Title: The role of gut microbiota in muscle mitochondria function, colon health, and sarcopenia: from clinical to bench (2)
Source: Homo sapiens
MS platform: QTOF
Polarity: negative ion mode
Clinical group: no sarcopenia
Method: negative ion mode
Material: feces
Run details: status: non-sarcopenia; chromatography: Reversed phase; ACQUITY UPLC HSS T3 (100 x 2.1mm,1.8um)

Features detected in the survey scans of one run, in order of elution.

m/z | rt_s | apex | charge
101.925 | 568 | 4.2e2 | -
983.989 | 568 | 2.9e2 | -
612.892 | 570 | 3.3e2 | -
269.211 | 570 | 2.7e2 | -
201.906 | 571 | 7.7e2 | -
82.954 | 572 | 2.8e2 | -
119.947 | 576 | 3.9e2 | -
271.227 | 576 | 8.8e2 | -
612.892 | 577 | 3.4e2 | -
334.162 | 577 | 8.9e2 | -
385.159 | 577 | 5.1e2 | -
307.144 | 578 | 4.1e2 | -
236.816 | 578 | 3.9e2 | -
983.988 | 578 | 2.8e2 | -
537.321 | 581 | 3.5e2 | -
249.963 | 582 | 3.8e2 | -
535.307 | 583 | 7.7e2 | -
380.319 | 583 | 4.0e2 | -
217.853 | 583 | 3.2e2 | -
379.315 | 584 | 9.3e2 | -
439.335 | 584 | 3.1e2 | -
375.289 | 585 | 7.4e2 | -
250.143 | 585 | 4.8e2 | -
612.893 | 585 | 2.9e2 | -
138.019 | 586 | 3.3e2 | -
311.168 | 588 | 2.9e2 | -
249.962 | 588 | 2.8e2 | -
983.989 | 589 | 3.3e2 | -
786.837 | 589 | 2.4e2 | -
155.865 | 590 | 7.3e2 | -
621.505 | 590 | 1.0e3 | 1
357.216 | 590 | 1.0e3 | -
399.183 | 591 | 6.8e2 | -
439.175 | 591 | 5.4e2 | -
138.890 | 591 | 4.8e2 | -
359.214 | 591 | 4.0e2 | -
153.868 | 591 | 9.2e2 | -
103.977 | 592 | 8.1e2 | -
197.962 | 592 | 5.5e2 | -
435.232 | 592 | 4.8e2 | -
256.845 | 594 | 4.2e2 | -
245.894 | 595 | 4.2e2 | -
382.294 | 596 | 3.6e2 | -
83.931 | 596 | 3.0e2 | -
243.899 | 596 | 9.8e2 | -
119.947 | 596 | 3.6e2 | -
141.016 | 597 | 5.2e2 | -
213.186 | 598 | 7.8e2 | -
227.201 | 599 | 6.8e2 | -
59.015 | 599 | 3.5e2 | -
249.963 | 599 | 2.9e2 | -
174.967 | 600 | 2.8e2 | -
235.820 | 601 | 2.4e2 | -
265.147 | 603 | 4.6e2 | -
119.947 | 604 | 2.9e2 | -
382.220 | 605 | 4.3e2 | -
333.219 | 605 | 7.9e2 | -
114.990 | 606 | 4.1e2 | -
271.227 | 609 | 9.7e2 | -
311.167 | 610 | 3.0e2 | -
101.002 | 610 | 2.7e2 | -
174.966 | 610 | 2.9e2 | -
786.839 | 611 | 3.3e2 | -
141.016 | 611 | 3.0e2 | -
251.201 | 613 | 7.1e2 | -
235.820 | 613 | 3.6e2 | -
241.216 | 615 | 2.6e2 | -
217.854 | 621 | 3.9e2 | -
786.840 | 621 | 2.5e2 | -
101.925 | 622 | 3.6e2 | -
59.015 | 623 | 5.8e2 | -
301.217 | 624 | 4.5e2 | -
96.959 | 624 | 2.8e2 | -
253.794 | 628 | 1.0e3 | -
255.791 | 628 | 7.5e2 | -
212.910 | 629 | 5.2e2 | -
786.838 | 629 | 3.5e2 | -
114.990 | 630 | 4.2e2 | -
413.289 | 633 | 4.7e2 | -
786.837 | 633 | 2.9e2 | -
389.245 | 633 | 8.9e2 | -
235.819 | 634 | 3.5e2 | -
156.944 | 634 | 3.1e2 | -
227.201 | 637 | 1.2e3 | -
612.893 | 639 | 4.3e2 | -
174.966 | 639 | 3.0e2 | -
469.912 | 641 | 2.6e2 | -
114.990 | 642 | 4.0e2 | -
654.305 | 643 | 3.2e2 | -
599.365 | 643 | 7.2e2 | 1
786.838 | 644 | 3.2e2 | -
190.944 | 648 | 2.6e2 | -
253.217 | 649 | 5.4e2 | -
311.168 | 653 | 9.2e2 | -
155.865 | 653 | 4.7e2 | -
253.794 | 654 | 7.7e2 | -
255.791 | 654 | 5.7e2 | -
650.865 | 654 | 5.9e2 | -
303.232 | 655 | 4.8e2 | -
174.967 | 656 | 4.7e2 | -
249.963 | 658 | 4.5e2 | -
364.938 | 660 | 6.8e2 | -
280.235 | 661 | 4.7e2 | -
113.926 | 661 | 5.7e2 | -
199.850 | 662 | 5.6e2 | -
180.842 | 662 | 3.3e2 | -
786.838 | 662 | 2.6e2 | -
529.119 | 663 | 1.1e3 | 1
258.863 | 663 | 8.2e2 | -
340.866 | 663 | 7.9e2 | -
84.939 | 663 | 7.2e2 | -
97.932 | 663 | 7.1e2 | -
367.242 | 663 | 6.9e2 | -
178.844 | 663 | 3.7e2 | -
393.257 | 663 | 5.6e2 | -
138.890 | 664 | 6.9e2 | -
162.914 | 665 | 8.7e2 | -
236.816 | 665 | 6.2e2 | -
628.870 | 668 | 2.8e2 | -
159.919 | 669 | 3.7e2 | -
786.838 | 670 | 3.4e2 | -
481.297 | 672 | 4.9e2 | -
469.912 | 673 | 3.5e2 | -
197.962 | 674 | 2.8e2 | -
190.944 | 674 | 2.7e2 | -
253.793 | 675 | 5.4e2 | -
983.989 | 675 | 3.7e2 | -
325.183 | 675 | 8.6e2 | -
255.791 | 675 | 3.5e2 | -
153.868 | 676 | 4.2e2 | -
114.989 | 676 | 4.0e2 | -
160.938 | 677 | 3.4e2 | -
1036.991 | 678 | 6.5e2 | -
466.305 | 679 | 3.8e2 | -
174.967 | 679 | 3.7e2 | -
190.944 | 683 | 2.4e2 | -
628.869 | 683 | 3.0e2 | -
339.199 | 687 | 4.5e2 | -
469.911 | 687 | 3.2e2 | -
253.794 | 688 | 2.9e2 | -
768.861 | 690 | 5.1e2 | -
786.838 | 690 | 3.1e2 | -
770.861 | 691 | 4.5e2 | -
97.931 | 692 | 4.1e2 | -
162.913 | 693 | 3.9e2 | -
355.157 | 694 | 5.1e2 | -
137.892 | 694 | 1.0e3 | -
299.906 | 694 | 2.8e2 | -
955.966 | 695 | 2.6e2 | -
268.953 | 696 | 1.0e3 | -
236.816 | 696 | 3.9e2 | -
514.891 | 696 | 1.1e3 | -
363.941 | 698 | 9.1e2 | -
114.990 | 698 | 3.7e2 | -
520.908 | 699 | 1.0e3 | -
612.893 | 700 | 4.6e2 | -
79.958 | 700 | 3.4e2 | -
174.967 | 700 | 3.6e2 | -
162.914 | 702 | 3.5e2 | -
243.916 | 702 | 3.4e2 | -
138.890 | 702 | 3.0e2 | -
983.987 | 702 | 2.9e2 | -
258.864 | 702 | 5.6e2 | -
216.853 | 703 | 9.3e2 | -
156.944 | 703 | 8.6e2 | -
97.931 | 703 | 4.8e2 | -
101.924 | 703 | 3.0e2 | -
118.927 | 703 | 1.1e3 | -
340.866 | 703 | 7.1e2 | -
379.178 | 703 | 5.1e2 | -
84.939 | 703 | 4.2e2 | -
317.224 | 704 | 3.3e2 | -
529.866 | 707 | 6.4e2 | -
628.870 | 707 | 2.7e2 | -
110.984 | 708 | 1.1e3 | -
499.915 | 708 | 7.3e2 | -
284.931 | 708 | 7.3e2 | -
634.888 | 711 | 6.0e2 | -
226.977 | 713 | 8.0e2 | -
190.944 | 713 | 2.4e2 | -
60.988 | 713 | 5.5e2 | -
469.911 | 713 | 3.5e2 | -
112.935 | 714 | 3.6e2 | -
204.970 | 714 | 6.0e2 | -
307.263 | 715 | 3.0e2 | -
983.989 | 716 | 2.9e2 | -
500.912 | 716 | 4.7e2 | -
955.968 | 720 | 2.8e2 | -
325.183 | 721 | 3.2e2 | -
137.892 | 723 | 4.0e2 | -
299.906 | 723 | 2.9e2 | -
311.167 | 724 | 4.2e2 | -
201.905 | 724 | 1.2e3 | -
103.977 | 724 | 9.6e2 | -
156.944 | 724 | 8.6e2 | -
197.962 | 724 | 8.2e2 | -
485.281 | 724 | 5.6e2 | -
97.931 | 724 | 5.2e2 | -
243.916 | 724 | 5.1e2 | -
118.969 | 725 | 4.9e2 | -
138.019 | 725 | 6.0e2 | -
276.991 | 725 | 4.4e2 | -
527.257 | 726 | 5.0e2 | -
358.993 | 726 | 3.9e2 | -
181.072 | 726 | 3.8e2 | -
156.990 | 726 | 6.0e2 | -
255.232 | 726 | 5.2e2 | -
269.248 | 726 | 3.7e2 | -
279.233 | 727 | 5.6e2 | -
365.031 | 727 | 9.7e2 | -
201.957 | 728 | 1.1e3 | -
538.995 | 728 | 7.3e2 | -
157.035 | 728 | 1.2e3 | -
346.011 | 728 | 9.0e2 | -
696.982 | 728 | 4.2e2 | -
599.005 | 729 | 8.3e2 | -
361.988 | 729 | 7.7e2 | -
756.993 | 729 | 6.8e2 | -
854.970 | 729 | 3.3e2 | -
334.975 | 729 | 7.7e2 | -
380.980 | 729 | 6.5e2 | -
352.942 | 729 | 5.4e2 | -
129.024 | 729 | 5.4e2 | -
832.979 | 729 | 4.4e2 | -
618.975 | 729 | 4.3e2 | -
412.986 | 729 | 3.8e2 | -
848.956 | 730 | 1.0e3 | -
174.993 | 730 | 8.3e2 | -
156.982 | 730 | 7.3e2 | -
554.946 | 730 | 7.0e2 | -
694.960 | 730 | 6.6e2 | -
866.929 | 730 | 5.9e2 | -
792.940 | 730 | 4.9e2 | -
930.957 | 730 | 4.7e2 | -
634.951 | 730 | 4.2e2 | -
649.201 | 730 | 4.0e2 | -
728.908 | 730 | 3.2e2 | -
177.958 | 730 | 3.1e2 | -
175.963 | 730 | 9.0e2 | -
790.943 | 730 | 7.6e2 | -
568.925 | 730 | 6.7e2 | -
710.937 | 730 | 5.8e2 | -
396.957 | 730 | 5.6e2 | -
388.887 | 730 | 4.9e2 | -
650.931 | 730 | 4.9e2 | -
570.920 | 730 | 4.3e2 | -
982.902 | 730 | 3.4e2 | -
586.898 | 730 | 3.0e2 | -
472.968 | 730 | 2.6e2 | -
632.955 | 731 | 9.5e2 | -
238.969 | 731 | 7.7e2 | -
414.928 | 731 | 7.3e2 | -
350.946 | 731 | 5.2e2 | -
476.963 | 731 | 5.0e2 | -
428.963 | 731 | 4.1e2 | -
652.924 | 731 | 3.5e2 | -
474.966 | 731 | 1.0e3 | -
368.923 | 731 | 7.9e2 | -
413.912 | 731 | 7.8e2 | -
370.919 | 731 | 7.2e2 | -
386.892 | 731 | 6.0e2 | -
131.973 | 731 | 5.1e2 | -
202.987 | 731 | 4.3e2 | -
390.884 | 731 | 3.0e2 | -
510.904 | 731 | 2.6e2 | -
231.978 | 732 | 4.7e2 | -
415.907 | 732 | 4.6e2 | -
372.915 | 732 | 3.3e2 | -
239.945 | 732 | 4.3e2 | -
240.969 | 732 | 3.4e2 | -
270.974 | 733 | 9.8e2 | -
377.966 | 733 | 8.5e2 | -
316.978 | 733 | 5.4e2 | -
263.035 | 733 | 3.6e2 | -
628.874 | 733 | 2.5e2 | -
381.957 | 733 | 5.2e2 | -
370.890 | 733 | 4.0e2 | -
379.961 | 734 | 9.2e2 | -
101.002 | 734 | 4.5e2 | -
221.024 | 734 | 3.8e2 | -
237.950 | 735 | 1.1e3 | -
212.927 | 735 | 9.8e2 | -
204.000 | 735 | 9.2e2 | -
176.986 | 735 | 7.2e2 | -
274.917 | 735 | 7.4e2 | -
372.885 | 735 | 5.7e2 | -
232.869 | 735 | 2.8e2 | -
150.938 | 736 | 4.8e2 | -
197.962 | 736 | 3.8e2 | -
352.917 | 736 | 9.4e2 | -
276.930 | 736 | 5.8e2 | -
346.011 | 736 | 5.4e2 | -
61.989 | 737 | 9.7e2 | -
214.896 | 737 | 5.8e2 | -
213.905 | 737 | 5.7e2 | -
186.886 | 737 | 5.7e2 | -
981.015 | 737 | 4.5e2 | -
215.901 | 737 | 4.1e2 | -
188.882 | 737 | 6.7e2 | -
212.902 | 737 | 6.4e2 | -
103.977 | 737 | 5.0e2 | -
114.949 | 737 | 3.6e2 | -
119.037 | 738 | 3.2e2 | -
499.917 | 738 | 2.5e2 | -
240.924 | 738 | 1.0e3 | -
148.968 | 738 | 6.0e2 | -
242.919 | 738 | 5.2e2 | -
206.975 | 738 | 4.1e2 | -
159.939 | 738 | 3.5e2 | -
129.870 | 739 | 4.8e2 | -
194.956 | 739 | 1.1e3 | -
254.948 | 739 | 1.0e3 | -
168.835 | 739 | 3.8e2 | -
172.830 | 739 | 3.8e2 | -
178.951 | 739 | 3.6e2 | -
191.857 | 740 | 9.5e2 | -
170.833 | 740 | 4.3e2 | -
145.865 | 740 | 1.2e3 | -
189.861 | 740 | 9.0e2 | -
216.880 | 740 | 8.3e2 | -
177.913 | 740 | 7.0e2 | -
218.876 | 740 | 5.7e2 | -
245.895 | 740 | 4.8e2 | -
141.937 | 740 | 4.6e2 | -
134.867 | 741 | 5.6e2 | -
135.895 | 741 | 5.0e2 | -
259.816 | 741 | 1.1e3 | -
170.911 | 741 | 6.7e2 | -
168.913 | 742 | 1.0e3 | -
166.835 | 742 | 9.3e2 | -
97.932 | 742 | 9.2e2 | -
92.928 | 742 | 5.2e2 | -
157.863 | 742 | 4.3e2 | -
182.930 | 742 | 4.0e2 | -
192.850 | 742 | 3.6e2 | -
190.853 | 742 | 1.1e3 | -
171.889 | 742 | 8.9e2 | -
158.847 | 742 | 8.4e2 | -
955.969 | 742 | 8.1e2 | -
172.882 | 742 | 7.0e2 | -
94.981 | 742 | 6.4e2 | -
144.870 | 742 | 5.8e2 | -
146.866 | 742 | 5.0e2 | -
94.926 | 742 | 4.4e2 | -
196.811 | 742 | 4.1e2 | -
161.843 | 742 | 3.9e2 | -
154.869 | 742 | 3.0e2 | -
957.966 | 742 | 2.9e2 | -
193.816 | 743 | 1.2e3 | -
216.854 | 743 | 7.9e2 | -
198.808 | 743 | 5.9e2 | -
173.886 | 743 | 5.7e2 | -
208.825 | 743 | 3.9e2 | -
243.790 | 743 | 5.8e2 | -
294.853 | 743 | 3.7e2 | -
253.846 | 744 | 4.1e2 | -
268.953 | 744 | 4.7e2 | -
150.938 | 744 | 3.3e2 | -
218.873 | 745 | 4.6e2 | -
201.905 | 745 | 4.2e2 | -
245.895 | 745 | 1.1e3 | -
115.921 | 745 | 5.8e2 | -
202.941 | 745 | 3.4e2 | -
280.867 | 745 | 3.0e2 | -
277.769 | 745 | 2.7e2 | -
241.793 | 746 | 8.6e2 | -
277.893 | 746 | 3.4e2 | -
274.918 | 746 | 2.9e2 | -
141.937 | 747 | 3.3e2 | -
161.914 | 747 | 3.4e2 | -
101.925 | 748 | 5.8e2 | -
232.873 | 748 | 4.1e2 | -
119.947 | 749 | 4.7e2 | -
201.834 | 749 | 3.8e2 | -
59.015 | 749 | 3.4e2 | -
182.929 | 750 | 2.5e2 | -
279.233 | 750 | 2.8e2 | -
217.863 | 752 | 3.4e2 | -
92.929 | 752 | 2.8e2 | -
197.930 | 753 | 4.2e2 | -
195.933 | 753 | 1.2e3 | -
983.990 | 754 | 3.6e2 | -
297.732 | 754 | 4.0e2 | -
181.839 | 754 | 3.6e2 | -
255.860 | 754 | 3.2e2 | -
146.966 | 755 | 1.2e3 | -
177.845 | 755 | 8.1e2 | -
981.015 | 755 | 2.9e2 | -
249.977 | 755 | 4.3e2 | -
145.864 | 755 | 2.7e2 | -
127.871 | 756 | 6.6e2 | -
200.905 | 756 | 4.3e2 | -
184.885 | 756 | 3.6e2 | -
161.843 | 756 | 2.8e2 | -
223.848 | 756 | 8.8e2 | -
157.863 | 756 | 2.9e2 | -
179.841 | 757 | 8.4e2 | -
245.895 | 757 | 4.0e2 | -
154.918 | 757 | 3.4e2 | -
189.859 | 757 | 2.4e2 | -
